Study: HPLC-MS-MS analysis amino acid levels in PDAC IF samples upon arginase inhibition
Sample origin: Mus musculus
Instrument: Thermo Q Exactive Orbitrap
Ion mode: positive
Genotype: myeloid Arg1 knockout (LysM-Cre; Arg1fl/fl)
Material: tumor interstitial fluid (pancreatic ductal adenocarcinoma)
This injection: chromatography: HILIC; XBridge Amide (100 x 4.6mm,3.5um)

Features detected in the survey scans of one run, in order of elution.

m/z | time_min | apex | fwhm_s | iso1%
120.103 | 6.84 | 2.2e5 | 8 | -
84.081 | 6.84 | 2.1e5 | 7 | -
185.091 | 6.84 | 1.7e5 | 10 | -
160.025 | 6.84 | 1.5e5 | 10 | -
122.097 | 6.84 | 1.3e5 | 69 | -
333.021 | 6.84 | 1.2e5 | 7 | -
177.074 | 6.84 | 9.3e4 | 7 | -
288.060 | 6.84 | 8.8e4 | 6 | -
241.049 | 6.84 | 7.4e4 | 21 | -
132.077 | 6.84 | 7.2e4 | 11 | -
141.102 | 6.84 | 7.2e4 | 14 | -
361.117 | 6.84 | 7.0e4 | 8 | -
272.086 | 6.84 | 6.9e4 | 7 | -
74.078 | 6.84 | 6.3e4 | 16 | -
134.071 | 6.84 | 5.6e4 | 24 | -
222.019 | 6.84 | 5.4e4 | 6 | -
114.054 | 6.84 | 4.7e4 | 18 | -
87.092 | 6.84 | 3.7e4 | 36 | -
98.071 | 6.84 | 3.4e4 | 21 | -
248.196 | 6.86 | 4.0e5 | 10 | -
467.188 | 6.86 | 2.2e5 | 4 | -
442.930 | 6.86 | 1.5e5 | 7 | -
232.959 | 6.86 | 1.4e5 | 8 | -
444.928 | 6.86 | 1.3e5 | 7 | -
173.116 | 6.86 | 1.2e5 | 7 | -
368.998 | 6.86 | 1.0e5 | 6 | -
210.110 | 6.86 | 9.6e4 | 7 | -
243.944 | 6.86 | 9.3e4 | 10 | -
316.274 | 6.86 | 8.5e4 | 6 | -
426.956 | 6.86 | 8.3e4 | 7 | -
183.061 | 6.86 | 7.4e4 | 17 | -
110.035 | 6.86 | 7.4e4 | 11 | -
353.023 | 6.86 | 6.7e4 | 6 | -
377.144 | 6.86 | 4.8e4 | 6 | -
76.076 | 6.86 | 4.1e4 | 39 | -
458.904 | 6.86 | 3.5e4 | 7 | -
184.045 | 6.86 | 3.4e4 | 10 | -
124.112 | 6.86 | 3.2e4 | 10 | -
121.040 | 6.88 | 3.6e5 | 14 | -
190.143 | 6.88 | 3.1e5 | 11 | -
434.311 | 6.88 | 2.6e5 | 6 | -
115.063 | 6.88 | 2.4e5 | 10 | -
213.196 | 6.88 | 2.4e5 | 9 | -
170.117 | 6.88 | 1.7e5 | 10 | -
137.795 | 6.88 | 1.3e5 | 10 | -
136.302 | 6.88 | 1.3e5 | 7 | -
423.161 | 6.88 | 1.0e5 | 6 | -
451.214 | 6.88 | 9.2e4 | 6 | -
86.071 | 6.88 | 8.9e4 | 10 | -
221.162 | 6.88 | 7.1e4 | 8 | -
428.954 | 6.88 | 5.8e4 | 7 | -
204.065 | 6.88 | 3.6e4 | 6 | -
382.821 | 6.88 | 3.5e4 | 8 | -
345.249 | 6.91 | 8.9e5 | 6 | -
124.087 | 6.91 | 8.7e5 | 11 | 6
96.922 | 6.91 | 8.5e5 | 9 | -
117.113 | 6.91 | 6.3e5 | 7 | -
153.090 | 6.91 | 5.9e5 | 7 | -
199.180 | 6.91 | 5.4e5 | 9 | 13
188.128 | 6.91 | 3.7e5 | 10 | -
266.138 | 6.91 | 3.2e5 | 6 | -
129.102 | 6.91 | 2.3e5 | 46 | -
98.919 | 6.91 | 2.3e5 | 10 | -
146.117 | 6.91 | 2.2e5 | 11 | -
126.066 | 6.91 | 2.1e5 | 7 | -
196.096 | 6.91 | 2.0e5 | 7 | -
155.087 | 6.91 | 2.0e5 | 6 | -
446.258 | 6.91 | 1.9e5 | 6 | -
154.086 | 6.91 | 1.9e5 | 9 | -
407.188 | 6.91 | 1.3e5 | 6 | -
290.159 | 6.91 | 1.1e5 | 6 | -
242.113 | 6.91 | 1.0e5 | 6 | -
300.180 | 6.91 | 1.0e5 | 6 | -
98.096 | 6.91 | 8.7e4 | 6 | -
251.101 | 6.91 | 7.5e4 | 6 | -
261.131 | 6.91 | 7.3e4 | 31 | -
137.070 | 6.91 | 6.6e4 | 14 | -
176.128 | 6.91 | 6.0e4 | 6 | -
187.096 | 6.91 | 5.5e4 | 9 | -
170.854 | 6.91 | 5.1e4 | 9 | -
104.107 | 6.91 | 5.1e4 | 40 | -
246.783 | 6.91 | 4.5e4 | 4 | -
257.222 | 6.91 | 4.3e4 | 6 | -
137.014 | 6.91 | 3.8e4 | 7 | -
244.787 | 6.91 | 3.6e4 | 4 | -
137.107 | 6.91 | 3.4e4 | 27 | -
194.117 | 6.93 | 9.0e5 | 10 | -
100.112 | 6.93 | 6.7e5 | 9 | 6
166.072 | 6.93 | 2.9e5 | 9 | -
402.232 | 6.93 | 2.8e5 | 6 | -
236.150 | 6.93 | 1.6e5 | 6 | -
239.211 | 6.93 | 1.2e5 | 6 | -
271.092 | 6.93 | 1.0e5 | 7 | -
114.071 | 6.93 | 1.0e5 | 10 | -
287.196 | 6.93 | 9.9e4 | 7 | -
298.114 | 6.93 | 9.0e4 | 14 | -
263.139 | 6.93 | 7.7e4 | 7 | -
191.132 | 6.93 | 4.1e4 | 7 | -
337.143 | 6.93 | 3.6e4 | 10 | -
182.048 | 6.96 | 1.4e5 | 10 | -
